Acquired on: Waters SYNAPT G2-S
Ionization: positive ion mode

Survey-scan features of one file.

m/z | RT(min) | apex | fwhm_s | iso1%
368.8596 | 8.02 | 6.4e2 | 106 | -
352.8868 | 8.02 | 6.1e2 | 94 | -
327.3819 | 8.02 | 6.0e2 | 49 | -
696.4322 | 8.02 | 3.7e2 | 37 | -
223.2167 | 8.02 | 3.3e2 | 29 | -
284.1549 | 8.08 | 1.2e3 | 15 | -
195.1229 | 8.08 | 7.5e2 | 61 | -
237.2323 | 8.08 | 4.2e2 | 32 | -
392.9043 | 8.16 | 1.1e3 | 32 | -
136.9401 | 8.16 | 6.4e2 | 40 | -
104.9924 | 8.16 | 5.3e2 | 20 | -
262.9806 | 8.16 | 5.2e2 | 32 | -
172.1326 | 8.16 | 4.8e2 | 40 | -
354.8859 | 8.16 | 2.9e2 | 37 | -
376.9316 | 8.22 | 1.0e3 | 37 | -
294.9286 | 8.22 | 9.1e2 | 29 | -
360.9573 | 8.22 | 8.4e2 | 33 | -
102.9680 | 8.22 | 4.9e2 | 36 | -
305.1358 | 8.22 | 3.6e2 | 20 | -
375.2152 | 8.28 | 8.3e2 | 98 | -
309.1568 | 8.28 | 4.8e2 | 20 | -
231.0837 | 8.28 | 4.6e2 | 37 | -
121.0396 | 8.36 | 1.3e3 | 111 | -
687.1935 | 8.36 | 1.0e3 | 17 | -
439.1926 | 8.36 | 7.9e2 | 95 | -
227.2225 | 8.36 | 7.4e2 | 45 | -
228.1513 | 8.36 | 5.9e2 | 54 | -
385.2750 | 8.36 | 5.7e2 | 29 | -
179.1279 | 8.42 | 1.4e3 | 45 | -
210.1575 | 8.42 | 1.3e3 | 53 | -
666.6602 | 8.42 | 1.1e3 | 20 | -
340.2222 | 8.42 | 1.1e3 | 49 | -
228.1704 | 8.42 | 1.0e3 | 41 | -
796.9011 | 8.42 | 8.9e2 | 44 | 99
351.0987 | 8.42 | 7.3e2 | 103 | -
731.1213 | 8.42 | 7.3e2 | 34 | -
261.1949 | 8.42 | 6.1e2 | 53 | -
157.1340 | 8.42 | 5.5e2 | 42 | -
505.1037 | 8.42 | 5.4e2 | 82 | -
153.1385 | 8.42 | 5.0e2 | 147 | -
309.1712 | 8.42 | 4.7e2 | 20 | -
486.5016 | 8.50 | 1.1e3 | 78 | -
214.6461 | 8.50 | 8.4e2 | 34 | -
432.2775 | 8.50 | 6.6e2 | 184 | -
227.2008 | 8.50 | 6.4e2 | 74 | -
227.1425 | 8.50 | 6.0e2 | 71 | -
489.0522 | 8.50 | 6.0e2 | 32 | -
666.9924 | 8.50 | 5.6e2 | 24 | -
168.0681 | 8.50 | 5.4e2 | 58 | -
195.0965 | 8.50 | 4.4e2 | 34 | -
351.2115 | 8.50 | 4.3e2 | 25 | -
143.1176 | 8.56 | 1.4e3 | 54 | -
831.6754 | 8.56 | 1.2e3 | 79 | -
416.0352 | 8.56 | 9.8e2 | 150 | -
209.1271 | 8.56 | 9.3e2 | 24 | -
564.3570 | 8.56 | 6.4e2 | 70 | -
290.1716 | 8.56 | 6.3e2 | 42 | -
207.1481 | 8.56 | 5.2e2 | 32 | -
527.2459 | 8.56 | 4.2e2 | 36 | -
550.3267 | 8.64 | 1.4e3 | 34 | 45
280.1888 | 8.64 | 1.3e3 | 75 | -
294.2064 | 8.64 | 1.3e3 | 24 | -
608.3835 | 8.64 | 9.6e2 | 165 | -
210.1126 | 8.64 | 9.5e2 | 29 | -
327.1905 | 8.64 | 8.4e2 | 41 | -
283.1747 | 8.64 | 8.4e2 | 103 | -
357.2120 | 8.64 | 7.7e2 | 53 | -
152.0706 | 8.64 | 7.2e2 | 74 | -
224.1638 | 8.64 | 6.4e2 | 29 | -
126.0914 | 8.64 | 6.4e2 | 41 | -
254.1376 | 8.64 | 5.9e2 | 78 | -
804.6458 | 8.64 | 5.7e2 | 37 | -
824.5496 | 8.64 | 4.4e2 | 24 | -
379.1920 | 8.64 | 4.3e2 | 25 | -
313.3205 | 8.64 | 4.2e2 | 17 | -
169.0971 | 8.64 | 3.9e2 | 29 | -
763.2178 | 8.70 | 1.4e3 | 116 | -
431.0849 | 8.70 | 1.2e3 | 145 | -
319.1495 | 8.70 | 1.0e3 | 42 | -
284.1338 | 8.70 | 9.2e2 | 70 | -
185.1644 | 8.70 | 9.1e2 | 24 | -
312.2273 | 8.70 | 8.0e2 | 86 | -
146.0816 | 8.70 | 7.6e2 | 70 | -
842.6751 | 8.70 | 7.0e2 | 34 | -
413.2644 | 8.70 | 6.9e2 | 104 | -
556.4399 | 8.70 | 6.9e2 | 78 | -
290.1755 | 8.70 | 6.4e2 | 37 | -
176.1057 | 8.70 | 5.4e2 | 29 | -
388.2512 | 8.70 | 5.2e2 | 74 | -
339.2268 | 8.76 | 1.3e3 | 16 | -
342.0176 | 8.76 | 1.0e3 | 187 | -
244.1172 | 8.76 | 1.0e3 | 58 | -
350.2279 | 8.76 | 8.8e2 | 136 | -
270.1808 | 8.76 | 7.4e2 | 66 | -
384.2206 | 8.76 | 6.8e2 | 112 | -
182.1168 | 8.76 | 5.1e2 | 92 | -
803.6426 | 8.84 | 1.3e3 | 78 | -
828.2931 | 8.84 | 1.3e3 | 54 | 41
457.2689 | 8.84 | 1.2e3 | 141 | -
251.1484 | 8.84 | 8.6e2 | 58 | -
166.0861 | 8.84 | 6.4e2 | 66 | -
702.4075 | 8.84 | 5.8e2 | 41 | -
251.0456 | 8.84 | 5.4e2 | 20 | -
509.3611 | 8.84 | 4.0e2 | 42 | -
195.1194 | 8.90 | 1.3e3 | 58 | -
152.1067 | 8.90 | 1.1e3 | 182 | -
817.6530 | 8.90 | 1.0e3 | 41 | -
613.1582 | 8.90 | 8.3e2 | 75 | -
299.1600 | 8.90 | 7.9e2 | 115 | -
166.1590 | 8.90 | 7.3e2 | 112 | -
212.1641 | 8.90 | 6.9e2 | 129 | -
835.5928 | 8.90 | 6.5e2 | 63 | -
214.2523 | 8.90 | 5.3e2 | 83 | -
485.2998 | 8.90 | 5.2e2 | 41 | -
716.3647 | 8.90 | 4.9e2 | 37 | -
451.7364 | 8.90 | 4.4e2 | 34 | -
732.5416 | 8.90 | 4.2e2 | 29 | -
505.1027 | 8.98 | 7.7e2 | 66 | -
788.6178 | 8.98 | 7.0e2 | 90 | -
268.9772 | 8.98 | 4.6e2 | 66 | -
325.2111 | 9.04 | 1.4e3 | 37 | -
240.1701 | 9.04 | 1.2e3 | 90 | -
296.2928 | 9.04 | 1.2e3 | 37 | -
552.2731 | 9.04 | 1.1e3 | 29 | -
550.3362 | 9.04 | 1.0e3 | 58 | -
789.6327 | 9.04 | 1.0e3 | 161 | -
283.0478 | 9.04 | 8.5e2 | 203 | -
237.1591 | 9.04 | 8.1e2 | 75 | -
343.0147 | 9.04 | 7.7e2 | 158 | -
816.6550 | 9.04 | 7.1e2 | 58 | -
340.1970 | 9.04 | 6.7e2 | 20 | -
417.0328 | 9.04 | 6.3e2 | 66 | -
223.1439 | 9.04 | 6.2e2 | 102 | -
225.1444 | 9.04 | 5.8e2 | 25 | -
223.0634 | 9.04 | 5.7e2 | 98 | -
125.1077 | 9.04 | 5.3e2 | 91 | -
266.9983 | 9.12 | 1.1e3 | 148 | -
204.1127 | 9.12 | 9.8e2 | 169 | -
775.6196 | 9.12 | 9.7e2 | 58 | -
592.8258 | 9.12 | 8.2e2 | 92 | -
239.1498 | 9.12 | 7.9e2 | 34 | -
203.1496 | 9.12 | 7.7e2 | 95 | -
506.2762 | 9.12 | 7.0e2 | 73 | -
230.1390 | 9.12 | 6.8e2 | 107 | -
693.1734 | 9.12 | 6.5e2 | 34 | -
428.2527 | 9.12 | 6.4e2 | 32 | -
689.2017 | 9.12 | 6.4e2 | 45 | -
242.2832 | 9.12 | 5.6e2 | 78 | -
184.1695 | 9.12 | 5.4e2 | 65 | -
430.2403 | 9.12 | 5.2e2 | 41 | -
242.1847 | 9.12 | 4.5e2 | 25 | -
163.1152 | 9.12 | 4.4e2 | 49 | -
817.6641 | 9.18 | 1.4e3 | 128 | -
382.2528 | 9.18 | 1.3e3 | 107 | -
207.0320 | 9.18 | 1.3e3 | 138 | -
241.1185 | 9.18 | 1.3e3 | 29 | -
550.6287 | 9.18 | 7.9e2 | 25 | -
813.6369 | 9.18 | 6.8e2 | 41 | -
788.5998 | 9.18 | 6.3e2 | 82 | -
710.2026 | 9.18 | 6.3e2 | 41 | -
103.0388 | 9.18 | 6.3e2 | 42 | -
178.1232 | 9.18 | 5.8e2 | 34 | -
607.3866 | 9.18 | 5.7e2 | 82 | -
445.1170 | 9.18 | 5.3e2 | 44 | -
266.1597 | 9.18 | 5.2e2 | 29 | -
348.1550 | 9.18 | 5.0e2 | 58 | -
157.1699 | 9.24 | 1.2e3 | 29 | -
324.2006 | 9.24 | 1.1e3 | 128 | -
824.5517 | 9.24 | 1.0e3 | 99 | -
504.1053 | 9.24 | 9.8e2 | 95 | -
222.9882 | 9.24 | 8.6e2 | 24 | -
544.2796 | 9.24 | 8.4e2 | 41 | -
709.3760 | 9.24 | 8.3e2 | 75 | -
787.6155 | 9.24 | 8.2e2 | 58 | -
180.1019 | 9.24 | 8.0e2 | 178 | -
410.2812 | 9.24 | 7.3e2 | 37 | -
146.1177 | 9.24 | 6.6e2 | 37 | -
740.4593 | 9.24 | 5.1e2 | 54 | -
160.1330 | 9.32 | 1.4e3 | 116 | -
241.1548 | 9.32 | 1.4e3 | 58 | -
371.2252 | 9.32 | 1.3e3 | 128 | -
443.2438 | 9.32 | 1.2e3 | 54 | -
352.2170 | 9.32 | 1.1e3 | 32 | -
838.2339 | 9.32 | 1.0e3 | 95 | -
336.1854 | 9.32 | 9.7e2 | 25 | -
519.1782 | 9.32 | 8.8e2 | 41 | -
296.1700 | 9.32 | 8.6e2 | 173 | -
476.3032 | 9.32 | 8.4e2 | 110 | -
225.1307 | 9.32 | 8.0e2 | 98 | -
251.1668 | 9.32 | 7.1e2 | 36 | -
801.6270 | 9.32 | 6.6e2 | 37 | -
745.5451 | 9.32 | 6.5e2 | 71 | -
399.3563 | 9.32 | 5.6e2 | 71 | -
297.1794 | 9.38 | 1.2e3 | 20 | -
206.1171 | 9.38 | 1.2e3 | 195 | -
303.1181 | 9.38 | 1.1e3 | 58 | -
831.6855 | 9.38 | 1.1e3 | 78 | -
195.1565 | 9.38 | 9.8e2 | 187 | -
195.1125 | 9.38 | 8.5e2 | 75 | -
842.6637 | 9.38 | 8.0e2 | 66 | -
